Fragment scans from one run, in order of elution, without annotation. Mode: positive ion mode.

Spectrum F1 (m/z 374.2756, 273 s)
355.261   1000
356.266   263
374.274   104
239.179   99
199.147   96
245.152   63
171.115   60
273.183   60
159.115   59
337.248   43
254.200   42
227.178   42
213.161   40
255.206   33
357.268   33
183.116   32
157.100   32
211.146   27
145.098   27
209.132   27
131.084   26
185.129   26

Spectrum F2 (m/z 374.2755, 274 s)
355.261   1000
356.263   291
239.179   138
199.150   103
245.152   71
374.275   60
183.117   57
101.061   52
173.131   50
129.070   49
185.126   47
147.117   43
215.175   43
337.256   43
247.165   42
357.270   42
255.206   40
145.099   39
240.183   39
213.161   39
131.085   35
105.067   34

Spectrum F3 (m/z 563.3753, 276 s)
563.377   1000
525.774   66
502.968   56
207.067   52
561.278   52
177.057   51
484.971   51
544.936   51
421.666   49
139.015   47
409.489   47
527.251   47
217.079   45
461.358   45
172.897   44
303.043   44
304.127   44
425.657   44
466.703   44
371.145   42
478.965   42
483.122   42

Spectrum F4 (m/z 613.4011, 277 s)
383.329   1000
384.333   595
401.342   482
365.318   322
187.145   182
135.113   146
175.149   146
283.246   144
141.016   140
559.348   135
145.100   131
159.112   119
402.347   119
449.435   119
203.179   117
482.090   104
566.985   104
383.292   99
201.162   97
163.148   92
355.328   88
477.868   88

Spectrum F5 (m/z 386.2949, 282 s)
384.269   1000
339.151   635
237.111   554
215.139   473
342.785   459
83.087   419
251.032   405
353.017   405
384.327   405
343.046   392
85.024   378
109.107   378
175.153   378
247.930   378
367.334   378
320.117   365
342.910   365
362.961   351
382.792   351
190.932   338
292.708   338
338.906   338

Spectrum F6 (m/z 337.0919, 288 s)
219.087   1000
264.159   970
249.035   941
315.037   911
334.987   882
312.919   823
195.017   794
171.115   765
313.201   765
327.371   765
228.865   735
235.166   705
121.066   676
301.094   647
139.078   588
197.999   588
219.955   588
267.137   588
312.769   588
319.103   529
277.191   500
216.012   470

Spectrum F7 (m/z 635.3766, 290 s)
635.382   1000
459.337   545
460.345   214
199.012   126
395.651   126
343.076   117
528.273   114
189.131   105
487.950   105
86.099   96
217.032   96
346.889   96
596.962   96
375.656   93
633.173   90
314.162   87
197.013   84
408.010   84
533.632   84
550.835   84
605.352   84
133.103   81

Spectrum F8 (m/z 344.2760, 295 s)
344.278   1000
85.030   316
342.263   241
155.143   125
332.210   109
116.008   103
285.204   103
329.165   98
285.226   93
112.061   90
85.051   88
184.072   77
268.931   77
235.935   72
279.031   72
125.044   66
208.995   66
292.981   66
293.226   66
132.046   64
163.152   64
301.242   64

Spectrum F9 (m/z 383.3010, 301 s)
383.300   1000
85.030   762
381.251   574
109.064   297
113.064   258
343.893   258
119.089   245
293.910   232
293.143   206
368.816   187
81.073   168
99.984   168
214.122   168
290.322   168
303.059   168
310.932   168
133.096   161
319.198   155
227.112   148
235.012   148
300.799   148
310.179   148

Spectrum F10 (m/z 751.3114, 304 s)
437.188   1000
438.193   233
589.079   115
205.014   104
349.009   98
204.903   95
630.566   92
729.030   89
738.060   89
389.089   86
650.524   86
687.954   86
339.259   84
455.292   84
482.985   84
591.768   81
748.594   81
268.834   78
615.086   75
134.925   72
117.069   69
229.920   69

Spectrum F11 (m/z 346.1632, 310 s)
344.280   1000
346.167   737
85.030   385
156.034   214
322.993   188
203.106   89
136.939   87
239.147   87
133.094   84
164.994   82
234.159   82
337.666   82
223.161   80
314.969   80
98.975   72
195.035   70
209.175   70
265.130   70
311.054   70
173.162   67
268.945   67
333.158   67

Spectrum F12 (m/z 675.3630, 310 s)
675.357   1000
567.917   245
317.699   232
374.013   232
625.474   232
174.972   226
673.681   226
86.093   219
513.320   219
245.143   206
356.155   206
406.799   206
630.021   206
231.089   194
352.182   194
455.260   194
485.021   194
642.265   194
453.846   187
147.044   181
367.263   181
445.298   181

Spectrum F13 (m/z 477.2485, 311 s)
449.255   1000
431.248   346
467.266   303
450.261   260
413.238   211
432.250   179
468.272   131
396.228   82
477.254   58
339.296   50
403.269   50
448.076   48
395.228   46
81.078   45
415.239   43
149.131   42
411.222   41
445.247   39
415.287   37
189.000   36
317.172   36
414.240   35

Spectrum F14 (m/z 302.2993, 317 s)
302.303   1000
300.750   109
280.209   103
147.121   87
85.101   81
88.042   81
198.021   78
230.928   78
88.077   72
255.029   72
259.956   72
282.276   72
290.009   72
147.081   69

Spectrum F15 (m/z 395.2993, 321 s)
393.296   1000
205.194   692
341.120   654
370.857   654
316.189   596
393.253   596
205.009   558
269.104   558
189.165   539
248.955   519
142.032   500
351.191   500
360.872   500
362.112   500
85.032   481
129.076   481
183.113   461
97.059   443
147.116   443
152.021   443
261.097   443
132.012   423

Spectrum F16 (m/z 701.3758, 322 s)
701.369   1000
184.077   105
493.086   67
449.308   65
273.104   61
162.110   57
259.070   56
275.248   56
476.859   54
574.198   54
194.985   52
450.251   50
644.009   50
324.888   48
500.179   48
590.226   48
662.026   48
222.080   46
640.138   46
361.180   44
389.221   44
570.989   42

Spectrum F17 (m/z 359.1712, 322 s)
359.170   1000
357.288   157
175.148   93
341.169   93
165.089   87
89.066   83
272.203   73
296.155   71
338.928   67
357.172   65
348.697   63
83.052   61
187.084   60
281.022   58
230.212   56
83.089   54
275.043   54
159.091   52
283.001   52
135.118   50
161.112   50
191.025   50

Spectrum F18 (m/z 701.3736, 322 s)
701.371   1000
644.010   181
539.313   115
274.097   112
653.018   104
617.236   99
136.921   96
214.878   88
513.794   85
680.956   85
448.204   83
497.317   80
589.078   77
359.171   75
556.975   75
543.563   72
184.990   69
154.941   67
184.056   67
423.208   67
607.145   67
276.120   64

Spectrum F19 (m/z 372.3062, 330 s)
372.307   1000
370.293   500
85.030   299
151.072   157
157.103   154
268.255   141
313.237   141
311.223   120
144.105   113
308.847   113
349.947   104
279.898   101
345.994   97
97.071   94
137.000   94
134.066   91
185.952   88
356.230   85
370.338   85
325.191   82
349.277   82
335.305   79

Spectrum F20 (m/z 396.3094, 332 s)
396.311   1000
144.101   170
99.996   141
142.949   131
334.954   124
394.712   118
259.940   114
289.066   105
225.000   101
394.297   101
356.996   98
321.296   95
374.094   95
82.073   91
85.032   88
163.145   88
201.103   88
379.313   88
238.934   85
318.146   85
210.914   82
337.105   82

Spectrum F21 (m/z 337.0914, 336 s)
205.111   1000
288.283   1000
263.941   968
332.231   936
179.074   903
325.029   903
149.062   839
239.894   839
331.220   839
313.208   807
146.016   774
244.967   774
335.228   710
175.074   678
301.173   678
226.929   645
98.976   613
176.938   613
295.874   613
245.063   581
304.989   581
334.965   581

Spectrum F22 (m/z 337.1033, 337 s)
337.099   1000
321.349   121
335.213   99
320.973   91
133.100   80
276.856   75
286.900   72
283.133   70
228.119   64
243.143   62
315.078   62
138.951   59
83.024   56
100.109   56
127.146   54
238.901   54
259.161   54
307.926   54
320.259   54
82.946   51
249.939   51
314.957   51

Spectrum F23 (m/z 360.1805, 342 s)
360.179   1000
149.010   94
156.038   91
358.294   84
81.070   82
237.061   79
279.156   70
97.010   63
321.213   61
147.000   60
177.002   58
261.024   55
121.013   52
228.053   48
167.020   43
338.152   43
358.192   42
157.037   40
354.999   40
137.822   39
87.042   37
222.940   37

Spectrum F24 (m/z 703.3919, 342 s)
703.388   1000
184.070   179
541.332   152
644.002   69
644.028   62
518.515   54
330.177   52
509.093   52
185.078   47
480.507   47
466.327   46
419.116   40
102.066   39
403.149   39
126.022   38
261.008   38
362.950   38
525.706   38
654.206   38
200.080   35
340.295   35
545.943   35

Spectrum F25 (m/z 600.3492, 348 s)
341.304   1000
188.091   204
557.281   141
341.156   122
546.961   112
206.095   109
433.230   109
81.037   102
517.309   102
458.807   95
483.253   95
155.008   89
357.145   89
460.865   89
493.004   89
589.988   89
194.148   86
265.244   86
412.931   86
115.049   82
190.878   82
583.294   82

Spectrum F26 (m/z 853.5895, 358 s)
853.588   1000
297.126   120
184.071   118
421.232   113
599.297   111
849.653   103
373.222   89
189.158   79
274.100   77
230.050   75
742.234   72
196.975   67
314.208   67
850.471   67
319.179   65
850.142   65
396.903   62
448.523   62
453.308   62
145.049   60
204.086   60
630.109   58

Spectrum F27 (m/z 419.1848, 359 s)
419.181   1000
321.151   138
359.210   114
335.211   104
155.014   91
351.284   91
389.271   91
352.092   86
371.859   84
245.913   81
376.035   74
183.078   72
302.083   72
274.066   69
328.946   69
337.197   69
370.178   69
417.283   69
146.980   67
329.019   67
348.131   67
184.075   64

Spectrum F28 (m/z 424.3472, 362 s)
424.343   1000
85.031   162
165.130   70
422.235   70
377.252   68
422.316   67
331.216   59
173.126   56
367.132   56
211.144   52
117.998   45
128.040   45
97.101   43
130.063   43
151.975   43
246.993   43
386.339   41
86.034   40
156.033   40
175.151   40
214.893   40
137.094   38

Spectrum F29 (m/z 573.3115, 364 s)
313.271   1000
314.276   235
476.069   170
570.357   159
206.932   131
555.289   128
185.004   125
465.248   118
197.133   114
168.936   111
176.894   104
518.102   104
162.108   100
549.955   100
283.033   97
136.931   93
485.124   93
542.526   93
365.153   90
500.019   90
529.016   86
529.479   86

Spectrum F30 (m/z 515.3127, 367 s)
515.313   1000
459.249   843
104.108   462
313.274   221
146.980   144
460.250   141
513.317   127
502.896   126
86.099   110
216.979   73
184.074   63
437.197   60
192.959   55
478.326   55
240.097   50
479.335   48
477.260   40
478.232   40
486.304   39
270.928   38
276.045   37
485.781   35

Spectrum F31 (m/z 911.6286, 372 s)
911.634   1000
104.108   153
424.849   79
444.134   77
317.059   71
166.065   69
587.072   69
909.547   60
185.014   58
718.334   58
796.019   58
888.155   58
518.301   56
457.355   54
820.049   54
881.326   54
104.091   50
173.087   50
299.053   50
487.300   50
559.187   50
582.930   50

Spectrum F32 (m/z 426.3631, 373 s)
424.342   1000
85.031   199
424.704   80
357.245   78
133.099   76
307.172   75
242.068   73
166.135   61
369.180   61
242.788   57
83.082   52
179.000   52
179.174   52
117.997   50
136.910   50
322.312   48
396.000   48
87.036   46
97.066   46
198.052   46
303.084   46
218.977   42

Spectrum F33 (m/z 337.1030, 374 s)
337.103   1000
281.155   110
268.268   90
284.105   81
335.101   78
162.942   75
288.322   75
331.234   75
98.976   72
182.161   66
293.094   64
164.869   61
169.119   61
292.943   61
335.215   58
178.998   52
184.069   49
214.870   46
335.258   46

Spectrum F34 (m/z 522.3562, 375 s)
184.072   1000
522.359   842
104.109   300
519.327   196
341.302   158
520.333   135
451.206   113
118.002   104
185.078   102
339.292   102
260.066   97
491.082   85
314.285   83
106.116   78
99.990   76
353.293   76
99.118   73
422.224   73
460.255   71
461.264   69
297.167   66
445.294   66

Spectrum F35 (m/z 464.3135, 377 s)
464.318   1000
292.298   469
311.292   175
310.310   152
418.247   139
461.294   129
284.069   116
255.146   106
282.211   106
314.220   106
337.259   99
446.309   96
201.170   92
386.810   92
327.186   89
164.149   86
458.784   86
337.058   79
336.158   76
414.271   76
421.878   76
236.928   73

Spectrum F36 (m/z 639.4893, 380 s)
339.219   1000
357.229   982
639.487   919
375.241   467
321.209   199
358.235   184
340.221   142
376.242   91
337.104   54
359.238   34
341.227   31
323.248   30
337.141   26
345.241   24
377.249   24
325.206   23
360.234   20

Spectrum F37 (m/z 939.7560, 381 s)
639.486   1000
357.232   457
339.220   380
640.491   366
375.242   250
641.497   129
321.208   77
345.237   72
340.220   59
358.232   55
376.245   36
341.225   31
359.238   30
373.228   20
642.504   20

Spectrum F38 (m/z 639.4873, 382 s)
339.218   1000
639.487   978
357.227   562
358.234   288
321.213   258
375.244   167
340.225   151
603.169   121
447.519   101
592.833   93
605.535   88
321.122   85
607.022   77
430.799   74
181.056   71
492.086   71
162.111   68
237.151   68
343.223   68
361.235   68
185.129   66
322.221   66

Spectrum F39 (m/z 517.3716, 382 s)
517.370   1000
184.071   206
104.109   185
459.252   95
313.269   44
407.062   32
485.154   32
120.087   31
147.046   29
368.083   29
389.762   29
476.251   28
258.104   27
311.123   27
421.898   27
384.311   26
285.156   25
257.990   24
310.689   24
408.400   24
434.337   24
347.284   23

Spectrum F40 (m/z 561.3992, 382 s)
561.397   1000
104.108   269
156.016   81
352.876   69
188.994   67
277.152   67
415.262   67
421.501   67
110.970   64
415.706   64
454.360   59
471.247   59
399.427   57
446.138   54
154.942   52
269.192   52
304.057   52
385.176   52
403.086   52
431.247   52
496.339   52
549.537   52

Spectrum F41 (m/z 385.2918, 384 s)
385.291   1000
249.246   78
95.094   60
324.086   52
237.109   47
319.094   45
303.181   42
317.989   40
175.144   38
342.170   38
305.248   37
344.201   37
85.031   35
196.923   35
311.121   35
343.114   35
177.165   33
245.195   33
273.181   33
339.857   33
118.921   30
124.122   30

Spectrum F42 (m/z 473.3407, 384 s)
473.345   1000
384.189   105
175.133   96
292.228   96
280.267   65
295.203   63
318.144   60
111.114   58
306.890   58
213.033   56
357.147   56
330.334   54
470.123   54
136.924   51
343.183   51
440.265   51
349.260   49
357.231   47
380.940   47
388.739   47
433.230   45
471.322   45

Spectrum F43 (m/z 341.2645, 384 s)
88.041   1000
147.060   933
137.004   900
245.070   867
152.059   833
228.027   734
332.219   734
127.049   667
243.041   667
299.085   667
158.037   634
319.910   634

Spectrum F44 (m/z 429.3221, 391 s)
429.318   1000
427.360   823
426.358   385
85.027   118
368.275   105
426.849   105
208.994   95
85.007   90
388.135   85
154.945   79
427.122   79
255.166   77
386.795   77
370.232   74
407.365   74
147.079   64
266.924   62
334.986   62
381.188   62
226.943   59
324.324   59
165.096   56

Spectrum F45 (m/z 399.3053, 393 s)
399.304   1000
85.031   578
341.269   281
107.076   134
133.974   134
240.241   134
317.201   123
359.248   119
161.008   105
378.262   105
130.084   101
131.966   101
284.093   101
239.240   97
361.066   97
172.955   94
299.254   90
215.176   87
342.268   83
373.084   83
144.103   79
289.091   79

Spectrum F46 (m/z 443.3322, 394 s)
443.333   1000
101.080   125
400.005   81
279.118   76
416.186   76
268.271   71
401.239   71
396.203   69
321.288   64
306.247   61
367.244   61
387.228   61
441.230   61
109.104   56
234.172   53
114.917   51
222.037   51
439.113   48
273.110   46
292.078   46
311.095   46
334.158   46

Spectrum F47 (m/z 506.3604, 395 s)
506.364   1000
184.072   699
504.342   380
104.108   243
504.299   214
125.002   193
445.269   185
504.255   156
337.275   132
181.023   111
503.345   106
503.312   95
117.092   92
155.012   92
237.181   92
461.268   90
301.172   84
389.031   84
325.274   82
462.265   82
327.296   79
177.029   77

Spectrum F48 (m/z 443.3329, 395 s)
443.337   1000
428.129   124
230.097   71
244.121   60
263.238   60
421.318   57
432.810   57
298.220   55
211.078   53
379.179   50
410.032   50
109.103   48
166.062   48
175.075   48
324.915   48
441.313   48
318.203   46
192.936   44
276.074   44
309.184   44
366.931   44
397.270   44

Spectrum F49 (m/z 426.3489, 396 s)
85.030   1000
424.342   146
329.108   86
155.143   83
394.304   83
212.989   81
144.104   78
383.187   75
81.077   73
165.162   73
423.684   73
396.332   68
191.188   65
220.209   65
269.140   65
258.185   62
290.923   62
139.044   60
311.288   60
382.990   60
125.096   57
222.985   55

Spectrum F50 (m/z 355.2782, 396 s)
355.279   1000
331.309   179
338.340   130
136.935   114
131.086   111
163.038   111
194.201   99
90.980   89
75.028   86
147.002   86
331.070   86
96.044   77
308.906   77
294.247   74
321.894   71
216.081   65
271.093   65
325.145   62
113.029   59
221.977   59
245.219   59
332.270   59

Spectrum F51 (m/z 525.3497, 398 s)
341.303   1000
525.356   533
508.305   297
184.072   295
421.272   184
173.019   167
95.084   153
523.385   147
88.035   139
523.316   136
106.050   130
342.302   127
469.266   113
136.048   99
460.525   99
157.106   96
490.279   96
155.008   94
186.009   91
360.226   91
98.986   88
267.265   88

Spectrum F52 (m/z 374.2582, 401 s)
374.258   1000
337.202   306
149.012   190
167.025   149
263.237   141
95.088   125
319.194   111
243.142   100
338.205   88
264.233   81
290.125   81
82.075   76
197.118   70
355.213   63
131.000   60
112.030   58
191.179   56
303.207   56
86.099   49
86.992   49
124.031   49
132.007   49

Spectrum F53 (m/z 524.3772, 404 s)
184.073   1000
524.373   469
341.303   134
104.107   96
125.000   75
185.073   62
522.348   62
508.308   52
106.053   51
354.304   48
342.315   46
421.268   46
327.202   43
339.284   42
318.329   27
114.055   24
349.259   24
480.365   24
105.108   24
400.137   24
252.900   23
328.201   23

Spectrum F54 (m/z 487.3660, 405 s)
487.361   1000
443.259   31
484.377   30
241.173   29
314.292   28
485.811   28
162.108   24
123.121   23
337.194   23
466.330   23
448.254   21
101.062   20
282.915   20
409.133   20
469.302   19
211.064   19
257.189   18
459.768   18
472.207   18
89.060   17
300.258   17
343.313   17

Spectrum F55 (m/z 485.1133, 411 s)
341.304   1000
485.115   644
483.327   408
482.360   395
342.304   332
482.322   318
313.272   287
104.109   208
343.315   166
445.259   152
421.284   149
96.089   114
127.113   114
142.938   114
464.307   111
157.091   100
299.259   100
85.102   93
144.028   93
301.052   93
311.883   93
145.987   90

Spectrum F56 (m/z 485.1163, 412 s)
341.304   1000
482.362   436
485.110   394
483.325   292
342.312   268
482.326   260
313.276   228
104.108   219
464.309   149
341.270   115
186.127   83
445.248   77
313.329   74
310.292   70
184.071   64
185.088   62
326.814   62
331.217   62
483.247   62
85.096   60
482.959   57
163.022   55

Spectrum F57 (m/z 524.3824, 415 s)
184.074   1000
341.305   424
104.107   231
342.308   121
508.301   112
125.001   109
506.354   85
339.295   78
105.112   63
422.274   63
421.275   58
465.230   58
454.296   49
308.067   48
267.927   45
510.405   45
193.201   43
167.980   42
179.968   42
342.277   42
416.806   42
333.325   39

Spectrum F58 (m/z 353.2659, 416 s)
353.262   1000
184.078   153
331.307   125
246.958   119
324.326   109
325.216   106
216.920   103
221.229   84
296.285   75
230.066   69
313.205   62
313.284   62
320.262   62
255.085   56
291.157   50

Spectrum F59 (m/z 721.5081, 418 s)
721.511   1000
184.075   298
285.247   85
332.071   85
292.105   83
370.218   83
510.773   78
164.123   73
267.925   73
314.279   70
386.874   70
308.287   63
675.331   63
265.933   60
237.914   58
168.935   55
673.013   53
228.975   50
654.268   50
684.308   50
310.307   48
487.276   48

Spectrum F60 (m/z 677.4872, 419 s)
677.484   1000
184.075   107
643.032   90
537.519   79
538.496   77
252.094   70
536.537   70
294.996   64
190.960   61
415.268   61
369.314   59
536.445   59
198.005   57
264.263   57
422.272   57
239.999   55
325.984   55
473.732   55
639.275   55
408.283   53
639.391   53
154.939   50

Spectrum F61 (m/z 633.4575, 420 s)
633.455   1000
380.350   58
547.368   54
178.844   45
546.385   45
422.192   33
449.251   33
527.211   33
597.314   32
243.090   31
280.989   29
274.097   28
631.867   27
280.933   26
487.277   26
616.230   26
161.964   25
236.919   25
323.109   25
451.215   25
494.334   25
106.968   23

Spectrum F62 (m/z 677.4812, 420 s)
677.480   1000
536.557   113
525.817   71
464.755   62
639.299   58
584.306   56
538.506   54
335.004   53
487.333   53
537.546   51
504.178   47
89.063   45
461.256   45
195.004   43
536.454   43
538.417   41
545.215   41
267.229   39
297.109   39
365.812   39
375.143   38
379.335   38

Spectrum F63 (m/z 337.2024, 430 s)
239.056   1000
154.996   843
174.985   804
309.111   804
180.053   647
334.153   608
110.063   549
173.028   549
193.052   549
213.000   549
337.198   549
183.006   490
227.067   490
294.130   471
167.011   451
169.015   451
219.029   451
189.006   431
194.976   431
240.056   431
287.887   431
298.252   431

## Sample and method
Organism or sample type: Homo sapiens
Instrument: impact
Time: day 6
Extract: ethanol-water (9:1)
Clinical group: healthy
Method: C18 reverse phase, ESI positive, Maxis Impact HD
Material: feces
Study: Malawi Legume Study
